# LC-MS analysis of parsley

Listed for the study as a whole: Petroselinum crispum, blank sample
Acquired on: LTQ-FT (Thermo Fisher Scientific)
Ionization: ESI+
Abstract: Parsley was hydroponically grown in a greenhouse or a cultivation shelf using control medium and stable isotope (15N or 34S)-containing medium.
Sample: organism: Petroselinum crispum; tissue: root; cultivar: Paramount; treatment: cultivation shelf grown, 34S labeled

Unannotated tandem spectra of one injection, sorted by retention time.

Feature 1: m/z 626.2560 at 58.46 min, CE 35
372.4486 -> 8; 373.3332 -> 17; 472.2584 -> 100; 479.2617 -> 8
607.6616 -> 7; 608.3071 -> 45

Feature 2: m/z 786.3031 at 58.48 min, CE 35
582.2861 -> 21; 639.4064 -> 11; 656.5363 -> 15; 657.3193 -> 100
711.3649 -> 13; 768.3025 -> 6

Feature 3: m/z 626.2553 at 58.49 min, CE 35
372.3733 -> 7; 373.3144 -> 16; 472.2115 -> 100; 479.2704 -> 5
608.2449 -> 44

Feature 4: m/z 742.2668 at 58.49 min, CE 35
567.2974 -> 40; 568.4163 -> 8; 594.6580 -> 5; 595.3981 -> 21
613.2272 -> 22; 667.2816 -> 10; 723.5408 -> 14; 724.2955 -> 100

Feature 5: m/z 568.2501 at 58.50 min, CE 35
241.1990 -> 12; 388.2824 -> 32; 403.3776 -> 4; 420.6674 -> 6
421.2819 -> 29; 437.3927 -> 5; 438.2983 -> 19; 439.2824 -> 14
475.2286 -> 21; 492.3021 -> 6; 493.2675 -> 4; 506.4202 -> 8
549.4382 -> 15; 550.2538 -> 100

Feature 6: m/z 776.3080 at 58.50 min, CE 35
265.1708 -> 4; 283.1020 -> 4; 433.3197 -> 20; 435.2214 -> 5
449.1937 -> 7; 525.9645 -> 5; 579.3397 -> 5; 596.7202 -> 13
597.3417 -> 33; 611.2977 -> 21; 615.2169 -> 58; 627.3232 -> 7
628.3965 -> 29; 629.4004 -> 60; 645.5397 -> 24; 646.2864 -> 82
647.3265 -> 100; 669.4931 -> 5; 700.4726 -> 15; 701.4714 -> 48
725.2966 -> 8; 726.3547 -> 7; 743.3626 -> 28; 744.4048 -> 59
757.3231 -> 54; 758.3458 -> 58

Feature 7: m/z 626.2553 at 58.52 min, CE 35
372.3696 -> 7; 373.3552 -> 16; 472.1689 -> 100; 608.3572 -> 24

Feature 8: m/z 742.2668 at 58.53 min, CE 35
566.3305 -> 4; 567.3467 -> 37; 568.4235 -> 10; 595.3121 -> 26
612.5284 -> 5; 613.2682 -> 24; 667.4404 -> 10; 723.6395 -> 21
724.2896 -> 100

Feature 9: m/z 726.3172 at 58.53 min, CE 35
239.2543 -> 5; 340.2072 -> 6; 389.4038 -> 4; 400.3373 -> 5
417.3197 -> 100; 451.2191 -> 10; 453.3488 -> 18; 551.4800 -> 7
579.4255 -> 36; 596.2167 -> 6; 597.3132 -> 62; 651.3537 -> 8
690.3779 -> 7; 707.4969 -> 14; 708.3359 -> 65

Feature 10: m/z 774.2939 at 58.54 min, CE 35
283.0937 -> 6; 433.3025 -> 15; 449.1860 -> 4; 467.2994 -> 5
497.2305 -> 7; 512.2504 -> 6; 579.3238 -> 6; 597.1783 -> 50
601.2428 -> 6; 611.4295 -> 17; 614.5838 -> 7; 615.2419 -> 52
628.3264 -> 21; 629.3635 -> 76; 645.2896 -> 15; 646.2991 -> 87
647.2402 -> 100; 669.2756 -> 6; 700.3672 -> 20; 701.3969 -> 52
725.2980 -> 8; 726.3805 -> 8; 739.5674 -> 5; 740.3588 -> 9
743.3253 -> 25; 744.3475 -> 72; 757.2409 -> 63; 758.2771 -> 90

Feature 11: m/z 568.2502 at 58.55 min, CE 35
241.0890 -> 6; 388.3424 -> 25; 403.3719 -> 4; 421.2845 -> 28
437.1891 -> 5; 438.3131 -> 26; 439.3390 -> 14; 475.2294 -> 12
492.5817 -> 5; 493.3876 -> 8; 506.4269 -> 4; 550.2022 -> 100

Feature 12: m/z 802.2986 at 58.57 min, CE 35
580.2684 -> 13; 655.2740 -> 100; 672.1661 -> 8; 673.3693 -> 20
709.3141 -> 5; 783.5753 -> 20; 784.3333 -> 88

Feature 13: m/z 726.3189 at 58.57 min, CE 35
310.1348 -> 8; 389.2120 -> 4; 400.3825 -> 4; 417.3442 -> 100
451.2347 -> 4; 453.3860 -> 11; 540.2954 -> 5; 562.4191 -> 5
579.2960 -> 20; 597.2917 -> 34; 651.2335 -> 6; 707.6871 -> 13
708.4388 -> 34

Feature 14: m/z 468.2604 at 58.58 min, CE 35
217.2030 -> 4; 272.2228 -> 4; 290.2098 -> 21; 300.2655 -> 14
318.2735 -> 29; 328.1376 -> 5; 367.1017 -> 14; 450.2897 -> 100

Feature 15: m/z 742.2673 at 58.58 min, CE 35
568.3054 -> 13; 569.3965 -> 6; 595.5516 -> 4; 596.3045 -> 19
597.3578 -> 24; 614.2734 -> 21; 615.3509 -> 5; 668.2989 -> 7
725.3213 -> 61; 726.3228 -> 100

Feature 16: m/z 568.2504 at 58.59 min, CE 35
241.1622 -> 5; 259.2133 -> 4; 388.3824 -> 25; 421.3307 -> 35
437.2999 -> 9; 438.2728 -> 37; 439.3082 -> 20; 475.2717 -> 10
492.2430 -> 10; 493.3387 -> 12; 506.4656 -> 6; 549.4561 -> 18
550.2883 -> 100; 558.9703 -> 4

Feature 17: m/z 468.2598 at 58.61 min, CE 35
217.1645 -> 6; 290.2322 -> 22; 300.2263 -> 15; 318.2169 -> 30
367.2000 -> 15; 450.3509 -> 100

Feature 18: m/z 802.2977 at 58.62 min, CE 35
580.3780 -> 9; 654.4070 -> 10; 655.4340 -> 87; 672.2908 -> 8
673.3602 -> 25; 709.2480 -> 9; 727.2306 -> 5; 783.5449 -> 15
784.3326 -> 100

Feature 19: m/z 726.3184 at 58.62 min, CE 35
340.0289 -> 4; 389.2946 -> 5; 417.3213 -> 100; 453.3531 -> 7
540.2408 -> 8; 562.4398 -> 5; 579.3640 -> 14; 596.4441 -> 6
597.3719 -> 23; 707.7860 -> 10; 708.4673 -> 21

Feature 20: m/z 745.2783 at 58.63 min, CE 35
400.2437 -> 4; 597.2902 -> 25; 598.3694 -> 31; 615.2819 -> 7
616.2381 -> 7; 726.2557 -> 100; 727.3762 -> 55

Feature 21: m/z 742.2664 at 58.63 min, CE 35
568.3174 -> 10; 569.3209 -> 5; 579.2658 -> 5; 595.4216 -> 5
596.3231 -> 19; 597.2924 -> 25; 613.3827 -> 5; 614.2650 -> 23
615.3322 -> 10; 668.2120 -> 9; 669.3779 -> 4; 725.2961 -> 53
726.2966 -> 100

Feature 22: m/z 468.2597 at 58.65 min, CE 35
217.1557 -> 5; 290.2783 -> 23; 300.3344 -> 17; 318.2000 -> 33
367.2427 -> 14; 450.3803 -> 100

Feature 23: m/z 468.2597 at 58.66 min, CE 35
217.2242 -> 8; 290.2047 -> 25; 291.3097 -> 9; 300.2327 -> 19
301.3389 -> 8; 318.2194 -> 34; 319.3099 -> 14; 328.1664 -> 5
367.1747 -> 21; 368.2376 -> 6; 450.3233 -> 100; 451.3079 -> 46

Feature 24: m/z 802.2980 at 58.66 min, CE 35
379.2377 -> 5; 580.3120 -> 13; 597.2283 -> 4; 654.4970 -> 14
655.3693 -> 91; 672.3913 -> 6; 673.3152 -> 30; 709.2473 -> 6
727.3527 -> 5; 783.2629 -> 8; 784.3132 -> 100

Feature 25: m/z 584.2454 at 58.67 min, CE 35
274.2155 -> 10; 275.1824 -> 10; 301.2513 -> 10; 302.3269 -> 6
437.1582 -> 100; 454.2497 -> 18; 455.3215 -> 38; 491.3416 -> 5
508.3802 -> 6; 509.3442 -> 16; 565.4985 -> 16; 566.4023 -> 75

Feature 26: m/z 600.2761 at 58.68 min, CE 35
291.2694 -> 6; 368.2063 -> 9; 421.2729 -> 15; 439.3165 -> 10
453.2829 -> 55; 471.2062 -> 76; 507.2902 -> 7; 525.3331 -> 14
550.2847 -> 35; 564.3315 -> 7; 568.4051 -> 100; 582.3340 -> 87

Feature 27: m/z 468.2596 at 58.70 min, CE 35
217.1471 -> 8; 290.2598 -> 26; 291.3422 -> 4; 300.2499 -> 19
301.3418 -> 6; 318.2374 -> 35; 319.2893 -> 6; 328.1276 -> 5
367.1978 -> 20; 368.2256 -> 4; 450.3169 -> 100; 451.3678 -> 29

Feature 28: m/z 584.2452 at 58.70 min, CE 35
274.1630 -> 12; 275.1898 -> 6; 301.2882 -> 7; 311.2780 -> 5
419.3928 -> 6; 437.2086 -> 100; 454.2856 -> 15; 455.2330 -> 40
508.3384 -> 4; 509.2614 -> 15; 565.4169 -> 7; 566.2578 -> 59

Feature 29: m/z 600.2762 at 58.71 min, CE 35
420.7549 -> 5; 421.3894 -> 10; 439.3917 -> 5; 453.2796 -> 38
471.2923 -> 44; 507.2899 -> 4; 525.2320 -> 11; 550.2787 -> 25
568.3302 -> 100; 582.2893 -> 79

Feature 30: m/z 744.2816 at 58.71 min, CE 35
568.3373 -> 9; 569.3867 -> 4; 596.3130 -> 17; 597.3596 -> 25
614.2819 -> 25; 615.3478 -> 13; 668.3580 -> 7; 725.2488 -> 28
726.2536 -> 100

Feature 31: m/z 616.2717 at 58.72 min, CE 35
341.2014 -> 10; 384.2323 -> 11; 437.2800 -> 6; 469.3132 -> 18
487.2188 -> 100; 541.3561 -> 13; 566.3146 -> 9; 584.2120 -> 33
598.3801 -> 13

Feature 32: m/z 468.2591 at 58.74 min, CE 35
217.2310 -> 7; 290.2690 -> 25; 300.2792 -> 19; 318.2417 -> 34
328.1830 -> 5; 367.1967 -> 17; 450.3288 -> 100; 451.3173 -> 7

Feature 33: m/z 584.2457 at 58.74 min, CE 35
274.1926 -> 11; 275.1475 -> 5; 301.1848 -> 5; 308.1747 -> 5
311.2331 -> 6; 352.1730 -> 5; 437.1877 -> 100; 454.3104 -> 11
455.2319 -> 31; 509.2733 -> 16; 565.3606 -> 6; 566.2757 -> 46

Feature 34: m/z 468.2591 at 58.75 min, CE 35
218.2020 -> 5; 290.2118 -> 9; 291.2368 -> 19; 292.3299 -> 5
300.2492 -> 6; 301.2856 -> 18; 318.2115 -> 9; 319.2046 -> 26
320.2347 -> 6; 368.2113 -> 17; 451.2856 -> 100; 452.2841 -> 36

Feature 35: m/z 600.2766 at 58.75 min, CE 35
291.3326 -> 5; 421.2371 -> 13; 439.3549 -> 5; 453.2680 -> 33
471.2930 -> 32; 507.1680 -> 7; 525.3127 -> 6; 550.2246 -> 22
568.2618 -> 100; 582.2599 -> 89

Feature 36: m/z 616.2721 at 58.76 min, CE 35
307.2487 -> 4; 341.1856 -> 12; 384.3893 -> 6; 437.4359 -> 5
455.4152 -> 4; 469.3868 -> 24; 487.2507 -> 100; 541.3503 -> 17
566.3264 -> 9; 584.2341 -> 28; 598.3828 -> 18

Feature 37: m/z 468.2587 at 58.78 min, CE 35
218.1397 -> 6; 290.2341 -> 9; 291.2727 -> 17; 292.3045 -> 4
300.2183 -> 7; 301.2653 -> 17; 318.1992 -> 9; 319.2266 -> 27
320.2228 -> 4; 367.3898 -> 6; 368.1876 -> 15; 451.2949 -> 100
452.2965 -> 29

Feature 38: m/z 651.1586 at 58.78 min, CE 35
271.1516 -> 100; 433.1436 -> 4; 519.1423 -> 68; 565.1971 -> 5

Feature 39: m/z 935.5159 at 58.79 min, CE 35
445.2832 -> 54; 463.4570 -> 36; 528.6000 -> 43; 553.4523 -> 39
768.9827 -> 36; 773.2661 -> 39; 797.5091 -> 62; 806.6694 -> 36
828.9570 -> 100

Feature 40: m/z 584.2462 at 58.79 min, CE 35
274.1012 -> 12; 275.1491 -> 4; 308.1096 -> 7; 311.2726 -> 4
326.1671 -> 5; 352.2529 -> 4; 437.2643 -> 100; 438.3223 -> 22
455.1824 -> 39; 456.2476 -> 7; 509.3279 -> 14; 510.2548 -> 6
566.2669 -> 40; 567.3463 -> 12

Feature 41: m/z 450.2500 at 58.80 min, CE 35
244.2184 -> 30; 272.2293 -> 38; 274.2424 -> 5; 290.3121 -> 4
300.2169 -> 100; 318.2464 -> 17; 422.3031 -> 25; 432.3795 -> 13

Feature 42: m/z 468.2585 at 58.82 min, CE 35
218.1853 -> 5; 290.2850 -> 8; 291.2864 -> 19; 300.2696 -> 6
301.2750 -> 15; 318.2487 -> 8; 319.2197 -> 26; 367.2283 -> 4
368.1846 -> 14; 451.2959 -> 100; 452.2539 -> 20

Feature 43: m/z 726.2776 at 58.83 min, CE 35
579.2651 -> 19; 708.2456 -> 100

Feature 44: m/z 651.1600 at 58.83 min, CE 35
271.1797 -> 100; 433.1033 -> 6; 519.2139 -> 70; 565.1782 -> 5

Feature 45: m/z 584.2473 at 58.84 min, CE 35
274.0934 -> 11; 275.2408 -> 7; 301.1661 -> 5; 308.1604 -> 8
311.1553 -> 6; 326.0999 -> 9; 352.1865 -> 5; 437.2430 -> 100
438.2612 -> 25; 455.1685 -> 38; 456.1678 -> 10; 509.3204 -> 16
510.3444 -> 6; 566.2678 -> 41; 567.2989 -> 16

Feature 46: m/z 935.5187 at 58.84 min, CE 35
561.6254 -> 35; 567.1618 -> 26; 614.3051 -> 17; 666.4530 -> 17
689.5266 -> 17; 737.3251 -> 12; 770.4561 -> 26; 800.9517 -> 14
806.2585 -> 100; 839.7189 -> 26; 845.3264 -> 16; 852.1890 -> 21
860.3530 -> 14; 916.4458 -> 63; 917.4926 -> 43

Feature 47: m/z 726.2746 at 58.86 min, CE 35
579.2822 -> 20; 708.2407 -> 100

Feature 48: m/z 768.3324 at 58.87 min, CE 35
276.2267 -> 8; 327.2037 -> 9; 328.2862 -> 4; 345.1434 -> 20
346.1752 -> 4; 364.2654 -> 6; 381.1959 -> 7; 406.1624 -> 6
457.3356 -> 5; 474.2126 -> 23; 475.3076 -> 16; 493.3069 -> 10
586.3345 -> 4; 603.3362 -> 83; 604.3318 -> 9; 620.7177 -> 13
621.3453 -> 80; 639.3431 -> 22; 706.4995 -> 12; 732.2697 -> 6
749.7584 -> 15; 750.3812 -> 100

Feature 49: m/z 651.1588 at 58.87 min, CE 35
271.0911 -> 100; 433.2202 -> 7; 519.1826 -> 66; 565.1454 -> 8

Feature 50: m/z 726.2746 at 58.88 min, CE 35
579.2992 -> 18; 708.2744 -> 100; 709.2820 -> 16

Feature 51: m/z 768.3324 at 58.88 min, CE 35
276.2832 -> 7; 327.2466 -> 8; 328.2640 -> 5; 345.1673 -> 22
346.2257 -> 5; 364.2413 -> 6; 381.2012 -> 8; 406.2211 -> 5
457.3071 -> 5; 474.2643 -> 22; 475.3267 -> 15; 493.3773 -> 7
603.3660 -> 67; 604.4109 -> 21; 621.3107 -> 81; 622.3122 -> 15
639.2073 -> 26; 640.2213 -> 5; 706.4349 -> 11; 733.3734 -> 4
750.3651 -> 100; 751.3895 -> 26
